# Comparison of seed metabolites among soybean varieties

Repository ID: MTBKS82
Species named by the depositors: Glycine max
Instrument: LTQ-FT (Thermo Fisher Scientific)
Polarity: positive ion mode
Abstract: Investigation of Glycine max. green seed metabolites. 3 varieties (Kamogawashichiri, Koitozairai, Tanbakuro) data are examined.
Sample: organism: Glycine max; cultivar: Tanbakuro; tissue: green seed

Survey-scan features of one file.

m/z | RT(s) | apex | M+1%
517.337 | 2448 | 6.0e3 | -
520.340 | 2453 | 2.0e5 | 36
859.534 | 2453 | 7.1e4 | 58
1118.722 | 2453 | 3.4e4 | 62
380.032 | 2453 | 1.1e4 | -
260.166 | 2453 | 8.4e3 | 42
454.293 | 2453 | 5.2e3 | -
520.322 | 2455 | 2.7e4 | 24
520.303 | 2455 | 1.5e4 | 12
521.354 | 2455 | 1.0e4 | -
260.167 | 2455 | 7.5e3 | 47
520.351 | 2457 | 1.5e4 | -
876.560 | 2461 | 1.1e4 | -
859.514 | 2471 | 8.9e3 | -
235.181 | 2479 | 1.2e4 | 20
858.523 | 2481 | 1.5e4 | -
857.519 | 2489 | 2.0e4 | -
723.460 | 2489 | 5.3e3 | 43
874.545 | 2492 | 7.2e3 | -
235.181 | 2531 | 1.4e4 | -
833.471 | 2531 | 6.7e3 | -
520.322 | 2531 | 5.3e3 | 25
520.340 | 2533 | 3.9e4 | 37
833.518 | 2538 | 5.6e4 | 45
850.545 | 2540 | 1.4e4 | -
520.349 | 2540 | 7.6e3 | -
1118.691 | 2540 | 7.0e3 | -
833.566 | 2548 | 5.6e3 | -
833.544 | 2550 | 6.3e3 | -
833.497 | 2553 | 5.5e3 | -
235.180 | 2561 | 1.6e4 | -
599.409 | 2561 | 7.7e3 | 36
710.484 | 2566 | 7.0e3 | -
376.038 | 2579 | 2.1e4 | 12
380.032 | 2579 | 1.3e4 | -
709.481 | 2589 | 1.4e4 | -
736.492 | 2592 | 4.0e4 | 37
235.181 | 2604 | 1.4e4 | -
613.483 | 2612 | 2.6e4 | 38
775.536 | 2612 | 1.2e4 | 56
937.589 | 2612 | 6.5e3 | 54
954.616 | 2620 | 8.5e3 | -
725.476 | 2625 | 5.6e3 | 74
338.342 | 2628 | 8.0e3 | -
378.035 | 2630 | 1.8e4 | -
235.180 | 2638 | 1.5e4 | -
376.038 | 2641 | 2.2e4 | -
338.342 | 2651 | 1.3e4 | -
851.548 | 2658 | 5.2e3 | -
235.180 | 2668 | 1.6e4 | -
573.488 | 2679 | 5.8e3 | -
1118.691 | 2681 | 5.6e3 | -
702.507 | 2700 | 6.6e3 | -
380.032 | 2702 | 1.1e4 | -
235.180 | 2713 | 1.5e4 | -
778.538 | 2716 | 8.0e3 | -
380.032 | 2724 | 1.1e4 | -
380.032 | 2740 | 1.1e4 | -
380.032 | 2764 | 1.2e4 | -
583.415 | 2764 | 5.7e3 | -
235.180 | 2774 | 1.7e4 | 15
235.181 | 2788 | 1.5e4 | -
693.449 | 2788 | 6.1e3 | 41
235.181 | 2798 | 1.4e4 | 10
380.032 | 2810 | 1.1e4 | -
712.536 | 2812 | 5.2e3 | 45
1101.696 | 2815 | 2.6e4 | 74
235.181 | 2823 | 1.3e4 | -
391.284 | 2857 | 2.2e4 | -
697.480 | 2857 | 1.8e4 | 37
235.180 | 2857 | 1.8e4 | 18
376.038 | 2865 | 2.3e4 | 4
380.032 | 2865 | 1.4e4 | -
380.032 | 2875 | 1.2e4 | -
449.266 | 2875 | 6.5e3 | 35
1103.703 | 2878 | 7.9e3 | -
685.481 | 2886 | 1.2e4 | 57
235.180 | 2888 | 1.7e4 | -
740.523 | 2896 | 2.9e4 | 43
235.181 | 2957 | 1.5e4 | 14
380.032 | 2973 | 1.2e4 | -
1133.745 | 2981 | 8.2e3 | -
235.180 | 2989 | 1.6e4 | 14
725.476 | 2989 | 5.2e3 | -
378.036 | 3015 | 1.4e4 | 27
235.180 | 3025 | 1.5e4 | -
708.469 | 3033 | 1.7e4 | -
376.038 | 3051 | 1.8e4 | -
738.507 | 3069 | 6.4e3 | -
709.471 | 3069 | 6.1e3 | -
780.554 | 3071 | 2.9e4 | 41
707.465 | 3071 | 2.9e4 | -
725.496 | 3071 | 7.8e3 | 37
941.638 | 3071 | 5.5e3 | -
235.180 | 3074 | 1.7e4 | -
1132.742 | 3076 | 1.1e4 | -
724.492 | 3079 | 1.4e4 | -
716.523 | 3079 | 7.5e3 | -
1487.013 | 3081 | 6.1e3 | -
235.180 | 3089 | 1.5e4 | -
